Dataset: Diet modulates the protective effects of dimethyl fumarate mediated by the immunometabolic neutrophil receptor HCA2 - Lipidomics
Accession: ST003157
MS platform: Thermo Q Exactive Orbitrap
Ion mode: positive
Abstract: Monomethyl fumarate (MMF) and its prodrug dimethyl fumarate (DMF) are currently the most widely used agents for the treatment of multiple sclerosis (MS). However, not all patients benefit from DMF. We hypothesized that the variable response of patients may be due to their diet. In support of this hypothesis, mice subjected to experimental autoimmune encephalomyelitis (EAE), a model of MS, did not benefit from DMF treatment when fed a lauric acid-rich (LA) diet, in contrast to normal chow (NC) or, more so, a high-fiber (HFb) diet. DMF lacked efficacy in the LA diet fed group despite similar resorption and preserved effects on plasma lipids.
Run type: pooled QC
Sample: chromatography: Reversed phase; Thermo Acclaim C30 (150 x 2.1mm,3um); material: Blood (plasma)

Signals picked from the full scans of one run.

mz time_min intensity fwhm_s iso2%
1552.1309 11.59 2.2e6 13 -
884.6155 11.59 1.9e6 13 -
1226.3870 11.59 1.4e6 23 -
1580.1609 11.63 9.0e6 13 57
1644.1911 11.63 8.6e6 16 -
770.6066 11.63 8.6e6 20 -
926.5860 11.63 6.5e6 26 21
1530.1476 11.63 4.3e6 16 -
766.5368 11.63 4.2e6 13 -
752.5600 11.63 3.4e6 16 -
1602.1365 11.63 3.3e6 20 -
846.6358 11.63 2.6e6 16 -
1251.9001 11.63 2.6e6 13 -
874.5717 11.63 2.4e6 17 -
1442.8741 11.63 1.5e6 16 -
1636.1577 11.63 1.1e6 20 -
766.5724 11.63 9.0e5 23 -
1261.3886 11.63 7.2e5 29 -
994.5731 11.63 6.1e5 26 -
1273.3907 11.63 5.5e5 20 -
1694.2078 11.70 8.1e6 17 65
1556.1626 11.70 6.6e6 13 49
1621.1957 11.70 5.7e6 26 -
1610.2181 11.70 4.6e6 17 62
1264.4047 11.70 3.7e6 14 -
982.6892 11.70 3.2e6 13 -
837.7022 11.70 2.5e6 14 -
1632.2211 11.70 2.3e6 17 -
1239.3951 11.70 2.2e6 17 -
1661.2296 11.70 1.6e6 20 -
1682.7077 11.70 1.5e6 14 -
1682.2075 11.70 1.5e6 14 -
2045.9994 11.70 1.4e6 17 -
2053.4976 11.70 1.4e6 14 -
1639.6972 11.70 1.4e6 14 -
1625.6852 11.70 1.2e6 23 -
1276.4054 11.70 1.2e6 17 -
1299.9002 11.70 1.1e6 14 -
1701.1832 11.70 9.5e5 17 -
2041.4803 11.70 9.2e5 13 -
1667.1799 11.70 8.1e5 20 -
2075.4872 11.70 7.6e5 14 -
796.5837 11.75 5.9e6 26 -
1586.2138 11.75 5.2e6 14 -
1658.2121 11.75 3.9e6 17 -
1670.7087 11.75 3.9e6 14 -
1658.7064 11.75 3.8e6 14 -
2077.0098 11.75 2.7e6 14 -
1645.7010 11.75 2.5e6 14 -
1738.1952 11.75 2.3e6 17 60
1714.1930 11.75 2.3e6 23 58
1636.2348 11.75 1.8e6 25 -
1227.3944 11.75 1.7e6 26 -
1668.1899 11.75 1.6e6 17 -
842.6018 11.75 1.6e6 29 -
836.1099 11.75 1.6e6 14 -
1274.3947 11.75 1.4e6 17 -
1286.3968 11.75 1.3e6 20 -
1692.1983 11.75 1.3e6 14 -
1679.1895 11.75 1.3e6 14 -
1680.6966 11.75 1.3e6 13 -
813.7223 11.75 1.3e6 20 -
1654.2080 11.75 1.2e6 20 -
2063.9995 11.75 1.2e6 17 -
1633.6977 11.75 1.2e6 10 -
1686.1809 11.75 9.9e5 23 -
1712.1829 11.75 9.6e5 20 -
1222.3983 11.75 9.4e5 13 -
1727.1968 11.75 9.3e5 20 -
1637.6833 11.75 9.1e5 23 -
1612.6817 11.75 8.9e5 27 -
1688.6898 11.75 8.8e5 17 -
1233.4037 11.75 8.4e5 23 -
2086.9954 11.75 7.5e5 14 -
1298.3962 11.75 7.2e5 14 -
1690.1850 11.75 7.0e5 29 -
2033.4766 11.75 6.4e5 27 -
1632.6848 11.75 6.3e5 23 -
1588.1622 11.81 4.4e6 17 55
797.6548 11.81 4.3e6 16 -
812.6805 11.81 4.2e6 17 -
850.5716 11.81 2.3e6 32 28
1614.1673 11.81 2.0e6 17 -
798.5418 11.81 1.5e6 13 -
847.0980 11.81 1.5e6 20 -
635.5404 11.81 1.5e6 10 -
835.0996 11.81 1.5e6 20 -
824.1090 11.81 1.1e6 13 -
1630.2133 11.81 1.1e6 23 -
1008.7054 11.81 8.0e5 10 -
1231.9034 11.81 5.7e5 23 -
791.6146 11.87 2.9e6 22 -
1532.1994 11.87 1.5e6 15 -
864.5741 11.87 9.2e5 41 -
1607.2167 11.87 7.9e5 24 -
742.5732 11.92 7.8e6 21 -
816.5876 11.92 2.7e6 18 -
970.5741 11.92 1.9e6 26 -
1554.1841 11.92 1.8e6 15 -
613.5560 11.92 1.7e6 18 -
